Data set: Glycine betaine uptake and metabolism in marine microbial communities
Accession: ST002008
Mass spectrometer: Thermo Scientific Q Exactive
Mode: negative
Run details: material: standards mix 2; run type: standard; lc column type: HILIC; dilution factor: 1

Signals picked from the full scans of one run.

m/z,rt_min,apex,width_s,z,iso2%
118.040,21.53,1.3e7,3,-,-
163.062,21.53,1.2e7,3,-,-
120.056,21.53,1.1e7,3,-,-
130.040,21.53,1.0e7,3,-,-
121.051,21.53,8.7e6,3,-,-
133.051,21.53,8.5e6,3,-,-
157.051,21.53,7.7e6,3,-,-
162.067,21.53,6.4e6,4,-,-
159.067,21.53,6.4e6,3,-,-
187.062,21.53,6.0e6,4,-,-
147.067,21.53,5.6e6,3,-,-
189.078,21.53,5.3e6,3,-,-
171.067,21.53,5.1e6,3,-,-
177.078,21.53,4.9e6,4,-,-
202.073,21.53,4.6e6,4,-,-
138.066,21.53,4.4e6,4,-,-
172.062,21.53,4.1e6,4,-,-
144.056,21.53,3.9e6,3,-,-
158.046,21.53,3.8e6,4,-,-
201.078,21.53,3.4e6,3,-,-
216.089,21.53,3.3e6,3,-,-
186.078,21.53,3.3e6,3,-,-
190.073,21.53,3.0e6,3,-,-
214.073,21.53,3.0e6,4,-,-
96.056,21.53,2.9e6,3,-,-
142.040,21.53,2.5e6,4,-,-
172.051,21.53,2.5e6,4,-,-
146.071,21.53,2.4e6,3,-,-
165.077,21.53,2.4e6,4,-,-
199.062,21.53,2.2e6,4,-,-
228.089,21.53,2.2e6,4,-,-
173.083,21.53,2.2e6,3,-,-
204.089,21.53,2.2e6,4,-,-
160.062,21.53,2.1e6,5,-,-
198.078,21.53,2.1e6,4,-,-
219.089,21.53,2.0e6,4,-,-
134.071,21.53,1.8e6,3,-,-
147.056,21.53,1.7e6,4,-,-
226.073,21.53,1.6e6,4,-,-
156.056,21.53,1.6e6,4,-,-
161.083,21.53,1.6e6,3,-,-
164.082,21.53,1.6e6,3,-,-
169.051,21.53,1.6e6,4,-,-
191.093,21.53,1.5e6,3,-,-
230.105,21.53,1.5e6,4,-,-
203.093,21.53,1.5e6,3,-,-
162.078,21.53,1.3e6,3,-,-
241.084,21.53,1.3e6,4,-,-
185.083,21.53,1.3e6,4,-,-
200.094,21.53,1.3e6,4,-,-
255.100,21.53,9.8e5,4,-,-
